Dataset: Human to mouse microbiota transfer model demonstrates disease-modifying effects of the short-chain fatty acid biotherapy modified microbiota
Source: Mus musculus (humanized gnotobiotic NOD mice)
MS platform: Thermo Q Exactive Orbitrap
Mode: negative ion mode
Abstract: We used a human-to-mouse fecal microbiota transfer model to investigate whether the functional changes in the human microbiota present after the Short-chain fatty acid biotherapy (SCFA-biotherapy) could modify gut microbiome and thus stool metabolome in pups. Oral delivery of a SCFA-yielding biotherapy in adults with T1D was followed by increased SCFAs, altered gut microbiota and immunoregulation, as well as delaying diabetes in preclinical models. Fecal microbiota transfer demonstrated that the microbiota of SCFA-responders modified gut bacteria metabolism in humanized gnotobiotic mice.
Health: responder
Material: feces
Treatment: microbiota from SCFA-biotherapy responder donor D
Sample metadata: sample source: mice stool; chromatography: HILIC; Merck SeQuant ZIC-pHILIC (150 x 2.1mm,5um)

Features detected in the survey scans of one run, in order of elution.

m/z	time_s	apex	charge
179.0724	733	3.7e5	-
233.0280	733	2.9e5	-
198.0771	733	2.8e5	-
269.1260	733	2.8e5	-
190.0545	734	9.5e5	-
227.0558	734	7.7e5	-
202.0831	734	7.3e5	-
410.0456	734	5.9e5	-
179.0350	734	5.0e5	-
219.0510	734	4.7e5	-
343.2097	734	4.4e5	-
240.0989	734	4.2e5	-
120.0383	734	3.3e5	-
389.0570	735	2.0e6	-
128.0717	735	1.9e6	-
329.1107	735	1.2e6	-
171.0277	735	7.3e5	-
413.0802	735	6.9e5	2
218.9944	735	5.2e5	-
372.0257	735	5.1e5	-
233.0474	735	4.7e5	-
351.0914	735	3.5e5	-
827.1652	735	3.4e5	-
87.0087	735	2.9e5	-
330.0820	735	2.7e5	-
190.0721	736	1.9e6	-
373.2082	736	5.0e5	-
268.0133	736	4.0e5	-
333.1447	736	3.7e5	-
251.1150	736	3.5e5	-
150.5641	736	3.1e5	-
385.0235	736	2.6e5	-
386.2407	736	1.0e6	1
345.0807	736	8.0e5	-
244.0937	736	6.2e5	-
569.1142	736	5.3e5	-
393.1031	736	4.2e5	-
149.0330	736	3.8e5	-
343.6542	736	3.8e5	-
555.1356	736	3.2e5	-
246.0980	737	3.6e5	-
322.1148	737	2.9e5	-
227.0660	737	2.8e5	-
294.0845	738	2.6e6	1
331.0040	738	4.1e5	-
188.0928	738	3.1e5	-
315.1195	738	2.7e5	-
268.0937	738	2.6e5	-
316.0663	739	4.6e5	-
346.1256	739	3.8e5	-
383.0246	739	3.8e5	-
390.0614	739	3.6e5	-
407.1602	739	3.1e5	-
233.0779	740	9.0e5	-
239.1149	740	7.8e5	-
143.0462	740	6.9e5	-
372.2246	740	6.2e5	-
268.9244	740	3.2e5	-
205.0828	741	2.2e6	-
258.0615	741	3.8e5	-
238.0813	741	3.6e5	-
310.0250	741	3.2e5	-
216.0988	742	2.2e6	-
122.0855	742	1.4e6	-
275.0771	742	1.3e6	-
160.0615	742	1.2e6	-
263.0568	742	9.6e5	-
219.0316	742	8.6e5	-
259.0710	742	6.0e5	-
248.0596	742	3.8e5	-
290.0756	742	2.8e5	-
204.0513	743	8.8e5	-
156.0642	743	4.5e5	-
181.0177	743	3.9e5	-
387.2240	743	3.8e5	-
284.0559	743	2.8e5	-
173.0818	744	1.7e6	-
152.9863	744	1.5e6	-
215.0926	744	7.7e5	-
381.0278	744	5.2e5	-
281.0667	744	3.4e5	-
317.9783	744	3.2e5	-
215.0563	745	1.1e6	-
387.1410	745	4.4e5	-
116.0800	745	3.4e5	-
116.0860	745	3.4e5	-
114.0196	745	2.8e5	-
187.1088	746	1.7e6	-
320.0986	746	6.1e5	-
170.5618	746	3.3e5	-
542.7151	746	2.8e5	-
264.0961	746	2.7e5	-
210.0772	746	2.6e5	-
250.9397	746	2.6e5	-
171.0411	747	2.2e6	-
312.9144	747	5.5e5	-
278.0885	747	4.9e5	-
259.0934	747	4.4e5	-
400.8675	747	4.4e5	-
293.0691	747	3.0e5	-
368.1580	747	2.8e5	-
200.0564	748	2.4e6	1
150.0421	748	2.0e6	-
334.8961	748	8.2e5	-
585.1216	748	6.8e5	1
209.0910	748	3.3e5	-
264.0599	748	3.0e5	-
513.3287	749	5.6e5	-
312.1931	749	4.1e5	-
193.0231	749	3.1e5	-
565.1457	749	3.1e5	-
290.1231	749	2.7e5	-
272.9218	750	6.9e5	-
172.0242	750	4.2e5	-
250.0813	750	3.4e5	-
87.0087	750	3.0e5	-
136.0880	751	9.0e5	-
361.1257	751	8.2e5	1
338.1108	751	4.7e5	-
222.0497	751	2.6e5	-
180.0778	752	1.6e6	1
233.1031	752	1.3e6	-
202.0602	752	5.4e5	-
202.0356	752	5.4e5	-
283.0684	752	5.0e5	-
306.1198	752	3.9e5	-
346.1787	752	3.0e5	-
228.0989	753	1.3e6	1
242.1146	753	1.0e6	-
197.0553	753	4.2e5	-
227.0001	753	2.9e5	-
277.0858	754	7.4e5	-
241.0942	754	4.7e5	-
341.1467	754	2.9e5	-
242.0525	754	2.8e5	-
377.1564	754	2.7e5	-
332.1102	755	3.9e5	-
193.0354	755	2.6e5	-
191.0197	756	1.2e6	-
261.0877	756	7.9e5	-
185.0126	756	6.9e5	-
249.0052	756	6.8e5	-
268.0822	756	3.1e5	-
359.1933	756	2.9e5	-
403.1212	756	2.7e5	-
129.0193	756	8.0e5	-
144.9577	756	2.7e5	-
377.1088	757	1.0e6	-
381.1395	757	1.0e6	1
220.0827	757	5.1e5	-
359.1219	757	4.9e5	-
244.0214	757	4.1e5	-
217.1193	757	4.0e5	-
364.1160	757	2.7e5	-
365.1364	757	2.7e5	-
175.0723	758	2.5e6	-
140.9781	758	2.2e6	-
266.0784	758	8.2e5	-
159.0410	758	5.5e5	-
261.0614	758	3.6e5	-
182.0129	758	3.5e5	-
179.0752	758	2.7e5	-
289.1405	759	2.1e6	1
294.9036	759	1.3e6	-
175.0613	759	7.9e5	-
229.0654	759	5.5e5	-
287.1249	759	4.7e5	-
236.0775	759	3.5e5	-
314.0706	759	3.1e5	-
385.1613	759	2.8e5	-
158.0822	760	1.4e6	-
320.1728	760	1.0e6	-
471.0160	760	3.8e5	-
271.1300	760	3.8e5	-
461.1343	760	2.9e5	-
325.1020	760	2.9e5	-
206.0129	760	2.8e5	-
172.9913	760	2.8e5	-
319.1004	760	2.7e5	-
238.0716	760	2.7e5	-
168.0778	761	1.1e6	-
431.0237	761	1.1e6	-
278.0454	761	9.1e5	-
120.0698	761	7.6e5	-
272.0267	761	6.4e5	-
171.0776	761	3.7e5	-
401.1677	761	3.4e5	-
287.0347	761	3.3e5	-
276.1389	761	3.1e5	-
250.0448	762	1.7e6	-
292.1667	762	1.1e6	-
297.1208	762	1.0e6	-
203.0673	762	8.7e5	-
330.0609	762	5.0e5	-
218.1034	762	3.1e5	-
288.0724	763	1.3e6	1
356.1211	763	1.2e6	-
151.0611	763	5.2e5	-
304.0664	763	5.2e5	-
158.0458	763	4.3e5	-
218.0546	763	3.5e5	-
168.0667	763	3.4e5	-
335.1472	763	3.4e5	-
267.0254	763	2.8e5	-
201.0770	764	7.2e5	-
243.0493	764	4.6e5	-
391.1336	764	4.5e5	-
245.0431	765	1.8e6	-
178.0721	765	1.3e6	-
378.1044	765	2.7e5	-
449.1301	766	8.3e5	-
343.0647	766	6.1e5	-
199.0282	766	4.6e5	-
308.1705	766	3.8e5	-
413.1302	766	3.3e5	-
389.1300	766	2.7e5	-
345.2141	766	6.8e5	-
145.9836	766	6.1e5	-
225.0499	766	2.8e5	-
387.1120	766	2.8e5	-
286.1885	767	2.4e6	1
122.0247	767	9.3e5	-
213.0385	767	4.4e5	-
252.0185	767	2.8e5	-
431.1891	767	2.7e5	-
294.9914	768	5.3e5	-
152.0829	768	4.6e5	-
96.9882	768	3.2e5	-
156.0778	768	3.1e5	-
296.9883	768	3.1e5	-
172.0615	769	1.7e6	-
196.0727	769	9.2e5	-
154.0145	769	7.9e5	-
194.0436	769	3.6e5	-
302.0871	770	6.6e5	-
162.0772	770	5.3e5	-
299.0875	770	4.5e5	-
268.1052	770	2.6e5	-
373.2231	770	2.6e5	-
797.1573	771	1.3e6	1
315.2038	771	7.8e5	-
188.9951	771	4.9e5	-
205.0354	772	2.4e6	1
190.0721	772	1.8e6	-
263.0967	772	7.1e5	-
325.1153	772	5.8e5	-
420.2349	772	4.9e5	-
271.0938	772	4.1e5	-
118.0509	772	2.8e5	-
398.5764	773	1.3e6	2
224.0670	773	4.9e5	-
300.0549	773	4.3e5	-
340.1155	773	3.9e5	-
265.0475	773	3.2e5	-
124.0073	773	3.1e5	-
325.0792	773	2.6e5	-
253.0930	774	9.7e5	-
342.1648	774	3.9e5	-
280.1642	774	2.6e5	-
360.1409	774	2.6e5	2
319.1147	775	8.6e5	-
197.0679	775	5.3e5	-
222.9149	775	4.4e5	-
304.0907	775	3.2e5	-
126.9050	776	6.0e5	-
301.1283	776	2.8e5	-
273.1210	776	9.1e5	-
348.0812	776	7.4e5	-
289.1041	776	6.3e5	-
110.0247	776	3.1e5	-
222.0078	776	2.8e5	-
159.0299	776	2.8e5	-
254.0765	776	2.8e5	-
213.0881	777	7.7e5	-
339.0955	777	4.5e5	-
231.0873	778	1.0e6	-
154.0621	778	8.0e5	-
148.0768	778	5.6e5	-
287.0766	779	1.2e6	-
284.0753	779	8.8e5	-
328.1334	779	4.8e5	-
348.0052	779	4.4e5	-
343.0321	780	6.1e5	-
189.0030	780	4.3e5	-
283.1133	780	3.3e5	-
307.0971	780	2.9e5	-
362.1833	781	2.0e6	-
303.1195	781	1.6e6	-
232.0937	781	1.5e6	-
325.1004	781	5.5e5	-
222.0984	781	4.9e5	-
384.1651	781	4.7e5	-
433.1134	781	3.1e5	-
308.0128	782	1.6e6	-
267.0724	782	1.4e6	-
451.3285	782	7.0e5	-
258.1087	782	5.2e5	-
383.1224	782	5.2e5	-
280.0554	782	4.5e5	-
163.0400	782	4.0e5	-
228.0511	782	3.7e5	-
123.0564	782	3.3e5	-
258.0731	783	2.6e6	1
197.0455	783	2.1e6	1
185.0126	783	4.1e5	-
289.0694	783	4.1e5	-
124.0015	783	3.2e5	-
405.0708	784	2.4e6	-
239.0561	784	1.2e6	-
190.0937	784	9.4e5	-
201.0880	784	5.0e5	-
363.1867	784	4.0e5	-
89.0241	784	3.9e5	-
282.1094	785	2.2e6	-
202.0833	785	1.5e6	-
386.1316	785	5.5e5	-
281.0881	785	4.1e5	-
401.1578	785	3.9e5	-
212.0759	785	3.0e5	-
380.0600	785	2.6e5	-
145.0618	786	2.8e6	-
297.0042	786	1.0e6	-
713.4734	786	6.4e5	-
229.1303	786	4.7e5	-
545.1715	786	4.4e5	-
180.0833	786	3.1e5	-
429.1511	786	5.2e5	-
492.1829	786	4.3e5	-
296.0869	786	3.8e5	-
337.0767	786	3.0e5	-
407.1663	786	2.8e5	-
274.1048	787	2.4e6	1
202.0722	787	1.7e6	1
242.0667	788	5.5e5	-
214.0721	788	5.3e5	-
164.0388	789	2.2e6	-
201.0404	789	8.0e5	-
211.0013	789	4.8e5	-
283.0790	789	4.2e5	-
180.0401	789	2.9e5	-
302.1004	789	2.9e5	-
725.1923	790	4.2e5	-
204.0311	790	2.8e5	-
182.9968	791	2.1e6	-
387.2245	791	6.0e5	1
280.1043	791	4.5e5	-
677.2135	791	3.7e5	-
272.1729	791	3.7e5	-
248.0213	791	2.9e5	-
305.0876	792	9.9e5	-
383.5712	792	5.3e5	-
204.0514	792	4.2e5	-
334.0773	792	3.4e5	-
312.0950	793	1.4e6	-
256.0595	793	1.1e6	-
156.9431	793	9.3e5	-
180.9813	793	8.2e5	-
403.1034	793	6.9e5	-
411.0588	793	6.7e5	1
767.1466	793	4.5e5	-
228.0988	793	2.7e5	-
253.0824	793	2.7e5	-
468.1723	793	2.6e5	-
161.0566	794	8.6e5	-
391.0740	794	3.7e5	-
385.1337	794	2.9e5	-
259.1049	794	2.8e5	-
256.0941	795	6.3e5	-
202.0361	795	4.9e5	-
188.0675	795	3.6e5	-
226.0719	795	2.8e5	-
595.1429	795	2.7e5	-
209.0455	796	1.0e6	1
390.0796	796	8.6e5	-
255.0434	796	3.6e5	-
234.0617	796	3.1e5	-
314.0709	796	2.7e5	-
377.1085	797	2.4e6	1
385.0931	797	7.0e5	1
232.0825	797	4.8e5	-
174.0771	797	1.2e6	-
173.0931	797	1.1e6	-
304.1035	797	4.4e5	-
288.1079	797	3.8e5	-
229.0354	797	3.4e5	-
285.1091	797	2.8e5	-
201.1245	798	9.2e5	-
244.0461	798	6.3e5	-
315.0949	798	6.1e5	-
195.0760	798	2.7e5	-
383.0696	799	1.2e6	-
593.1508	799	8.2e5	-
193.0717	799	7.1e5	-
335.1232	799	4.6e5	-
225.0495	799	3.0e5	-
446.1900	800	4.1e5	-
196.0602	800	3.4e5	-
203.0673	801	2.4e6	-
113.0356	802	9.1e5	-
244.1666	803	1.1e6	-
